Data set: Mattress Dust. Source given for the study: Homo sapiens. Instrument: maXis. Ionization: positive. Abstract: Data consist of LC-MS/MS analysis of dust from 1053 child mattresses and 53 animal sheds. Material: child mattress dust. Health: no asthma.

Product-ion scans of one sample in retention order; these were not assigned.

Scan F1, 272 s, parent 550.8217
117.9593 790
133.0832 675
305.1542 747
349.1818 538
393.2051 556
405.2137 828
437.2382 856
453.9542 518
481.2562 999
493.2657 561
528.2880 718
537.2846 637

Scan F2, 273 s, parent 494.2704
89.0576 9
133.0847 49
134.0887 7
144.0761 33
166.0881 14
177.1111 35
178.1144 7
188.1019 11
189.0412 8
196.0880 15
199.0917 9
218.0987 7
221.1386 16
233.0778 9
251.0797 10
277.0972 7
284.1445 8
287.1474 10
321.1244 12
375.1959 7
469.2471 9
479.2464 7
491.2614 48
491.7619 65
492.2673 19
492.7643 7
494.2702 999

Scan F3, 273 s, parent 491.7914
124.0803 159
133.0852 999
144.0765 611
166.0869 537
174.0707 123
177.1116 774
188.0999 155
189.0433 131
199.0971 185
218.0932 132
221.1395 289
243.1181 124
262.1247 134
277.0942 233
409.1660 165
469.2469 190
469.7510 125

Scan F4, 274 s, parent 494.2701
131.0685 18
144.0758 74
166.0861 24
177.1108 20
221.1400 27
277.0935 18
491.2584 41
491.7557 62
492.2644 23
494.2701 999

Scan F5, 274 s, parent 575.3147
133.0850 46
144.0765 25
177.1155 21
305.1634 21
349.1799 23
393.2038 38
405.2146 39
437.2378 29
449.2343 32
481.2652 36
493.2618 24
525.2845 41
569.3080 23
572.2980 59
572.8058 102
573.3073 53
573.8074 32
575.3146 999

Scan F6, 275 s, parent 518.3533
133.0848 36
516.2812 999
516.7836 722

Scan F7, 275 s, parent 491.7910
102.0675 318
133.0853 999
144.0796 381
146.0901 327
155.0993 372
177.1115 492
233.0676 564
469.2556 357

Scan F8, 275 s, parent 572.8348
133.0845 587
349.1864 631
361.1897 409
393.2081 423
437.2353 494
481.2638 438
493.2658 524
525.2903 999
569.3220 412

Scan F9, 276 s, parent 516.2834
131.0710 26
133.0848 72
144.0762 50
166.0904 19
177.1113 45
188.1000 10
221.1381 9
233.0683 9
277.0995 8
435.2203 11
479.2430 9
491.2637 9
507.2770 7
513.2725 29
513.7730 16
514.2828 13
516.2830 999

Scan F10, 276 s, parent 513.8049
124.0767 134
133.0844 999
144.0759 528
166.0915 295
177.1115 407
196.0882 113
218.0951 111
221.1395 250
233.0691 235
262.1267 213
277.0960 251
284.1331 105
463.2472 109
479.2509 174
497.2240 101
507.2801 109

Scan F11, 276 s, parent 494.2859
102.0649 445
124.0799 478
133.0844 999
146.0901 349
168.0751 352
177.1149 486
221.1356 404
491.2666 551
491.7589 461

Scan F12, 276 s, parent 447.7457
133.0851 400
144.0755 241
166.0867 215
177.1101 203
189.0468 288
199.0897 196
233.0692 311
277.0933 264
305.1597 449
349.1843 321
365.1516 300
375.2025 283
393.2104 872
409.1721 260
419.2260 241
420.2243 185
437.2361 999
445.2096 189

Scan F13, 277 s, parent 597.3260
133.0872 23
144.0761 23
189.0381 16
261.1310 18
306.1632 16
393.2071 25
405.2060 14
437.2399 27
481.2611 29
482.2656 15
525.2845 39
526.2995 13
537.2863 30
569.3127 24
581.3337 26
594.3253 61
594.8212 88
595.3208 56
595.8228 21
597.3276 999

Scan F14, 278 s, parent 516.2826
133.0869 100
166.0874 29
177.1123 34
188.1049 25
221.1332 25
491.2618 29
491.7643 28
513.2697 27
513.7730 54
516.2837 999

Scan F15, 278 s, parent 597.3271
133.0831 61
177.1138 42
393.2129 40
437.2351 57
481.2621 36
525.2852 44
569.3214 55
594.3152 73
594.8161 68
595.3278 64
597.3261 999

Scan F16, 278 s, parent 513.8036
102.0676 754
133.0857 999
144.0783 389
177.1126 852
221.1383 453
265.1608 399

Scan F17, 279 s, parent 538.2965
133.0843 32
144.0759 22
166.0905 22
177.1115 31
188.1029 19
221.1417 16
277.0979 19
525.2869 12
535.2877 36
535.7875 33
536.2787 20
536.7911 18
538.2954 999

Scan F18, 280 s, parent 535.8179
133.0856 337
144.0774 733
166.0893 609
177.1121 999
178.1180 236
210.1182 211
218.1072 321
277.0959 363
435.2092 341

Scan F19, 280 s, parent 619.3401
133.0842 56
177.1112 51
481.2645 37
525.2908 46
582.3306 37
616.3304 63
616.8272 37
619.3405 999

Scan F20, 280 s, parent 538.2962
133.0844 149
177.1102 70
207.0559 55
221.1385 45
233.0724 37
535.2878 80
538.2950 999

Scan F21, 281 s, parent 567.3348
138.0329 27
139.0336 27
535.7796 28
546.2749 39
567.3365 999

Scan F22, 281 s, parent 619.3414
133.0845 183
349.1836 56
393.2137 66
616.3389 73
616.8419 48
617.3281 49
619.3403 999

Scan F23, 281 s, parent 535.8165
133.0852 833
144.0788 999
166.0883 728
177.1105 426
510.2242 554

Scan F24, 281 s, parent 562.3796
133.0867 54
560.3087 999
560.8114 585

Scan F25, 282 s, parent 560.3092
133.0851 113
144.0758 66
177.1120 41
188.1046 33
557.3038 50
557.7994 45
560.3076 999

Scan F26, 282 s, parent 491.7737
133.0855 999
177.1121 478
189.0439 295
277.1013 340
331.1708 321
349.1877 340
375.1961 332
393.2081 542
419.2205 491
437.2354 491
463.2520 810
481.2592 635

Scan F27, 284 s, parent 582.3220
133.0837 32
144.0753 46
166.0887 26
177.1128 64
221.1355 22
579.3141 29
579.8084 28
580.3203 33
582.3224 999

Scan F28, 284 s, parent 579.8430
133.0854 780
144.0759 932
166.0878 222
177.1112 999
188.1042 213
221.1404 397
287.1422 241
569.3193 289

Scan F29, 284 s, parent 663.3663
133.0870 33
437.2388 44
525.3034 45
581.3109 40
660.3582 91
660.8535 33
661.3610 39
661.8530 37
663.3652 999

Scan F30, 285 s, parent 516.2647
133.0877 36
144.0732 39
166.0899 58
177.1143 33
188.1015 30
221.1324 36
233.0692 22
349.1832 27
375.1961 35
393.2167 33
419.2284 42
437.2408 55
463.2495 23
481.2660 76
507.2766 31
516.2634 999

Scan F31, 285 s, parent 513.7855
133.0869 999
144.0760 655
166.0909 369
177.1108 855
207.0522 378
221.1361 707
233.0690 387
261.1336 449
305.1650 344
393.2103 326
419.2291 338
437.2356 867
463.2548 403
481.2603 470

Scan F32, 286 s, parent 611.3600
611.3599 999

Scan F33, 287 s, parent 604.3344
133.0863 109
144.0762 42
166.0880 35
177.1132 114
601.3121 46
604.3333 999

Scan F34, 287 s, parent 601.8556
133.0859 999
144.0752 480
166.0891 793
177.1111 471
188.1035 357

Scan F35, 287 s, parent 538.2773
133.0850 61
144.0776 45
166.0881 24
177.1133 35
188.1062 26
221.1379 32
349.1868 38
375.2056 23
393.2054 25
419.2365 25
437.2345 36
463.2499 59
481.2599 35
525.2798 50
526.3027 30
538.2781 999

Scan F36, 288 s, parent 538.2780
133.0852 83
144.0762 52
166.0847 52
177.1119 61
305.1511 43
349.1774 48
437.2317 59
481.2563 93
525.2897 90
538.2776 999

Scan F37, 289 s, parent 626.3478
133.0858 70
144.0769 52
166.0905 38
177.1095 44
623.8466 36
624.3526 46
626.3470 999

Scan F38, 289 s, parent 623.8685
133.0851 999
144.0760 576
166.0891 517
177.1121 554
188.1034 642
210.1123 250
221.1387 307
232.1244 285

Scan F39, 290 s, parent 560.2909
133.0842 84
144.0752 40
166.0885 52
177.1129 61
199.0959 25
210.1130 26
349.1871 40
393.2064 30
419.2248 38
437.2358 44
463.2513 29
481.2622 63
507.2849 34
525.2914 30
560.2905 999

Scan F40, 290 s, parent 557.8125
133.0861 414
144.0771 999
166.0886 670
177.1099 484
188.1034 214
218.0977 234
221.1370 305
331.1700 248
437.2348 353
481.2585 365
507.2606 347

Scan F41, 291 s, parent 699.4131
177.1119 15
699.4128 999

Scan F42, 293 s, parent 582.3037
133.0854 75
144.0777 64
166.0865 70
177.1083 54
188.1018 95
393.2120 58
569.3087 67
582.3047 999

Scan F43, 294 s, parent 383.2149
233.0761 177
290.2128 105
380.7090 154
383.2129 999

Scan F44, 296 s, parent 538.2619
133.0857 150
144.0738 55
166.0882 59
177.1116 71
261.1292 127
287.1445 56
305.1555 265
349.1825 92
393.2066 137
437.2343 102
481.2551 67
525.2933 55
535.9551 96
536.2938 63
536.6238 126
538.2586 999

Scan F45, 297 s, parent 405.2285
174.0695 87
233.0636 82
331.2076 86
402.7210 100
403.2203 128
405.2268 999

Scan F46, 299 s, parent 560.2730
111.0038 80
133.0852 69
144.0735 88
166.0866 112
207.0562 53
261.1279 59
277.1013 56
287.1470 64
305.1550 96
331.1685 84
349.1837 142
375.2041 59
393.2116 170
394.2160 49
419.2217 74
437.2364 81
516.2487 58
560.2723 999

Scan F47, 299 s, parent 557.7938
111.0053 599
133.0845 693
144.0787 432
166.0866 546
221.1061 369
287.1459 432
305.1572 651
331.1758 442
349.1830 999
375.2032 752
393.2085 644
437.2440 446
453.2068 452
481.2552 491

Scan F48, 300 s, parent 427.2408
133.0837 56
424.7378 75
425.2326 63
427.2401 999

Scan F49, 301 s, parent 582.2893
133.0873 56
144.0761 103
166.0842 43
177.1125 91
305.1570 67
331.1732 97
349.1836 65
350.1888 40
375.1996 34
393.2064 105
437.2364 71
481.2506 35
582.2877 999

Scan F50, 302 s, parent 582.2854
133.0844 119
144.0737 45
177.1126 48
305.1545 94
331.1721 55
349.1815 111
375.1859 66
393.2087 103
437.2378 91
450.2173 46
516.2580 40
525.2874 58
582.2847 999

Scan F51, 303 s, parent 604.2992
133.0851 71
144.0729 62
166.0882 37
177.1113 47
188.1011 30
221.1412 59
233.0686 47
251.0788 32
261.1267 35
287.1478 32
305.1546 88
306.1641 33
349.1823 72
375.1995 60
393.2056 98
394.2064 42
419.2283 45
437.2339 48
438.2373 38
450.2210 35
453.1955 48
463.2521 31
481.2591 71
525.2644 31
604.2988 999
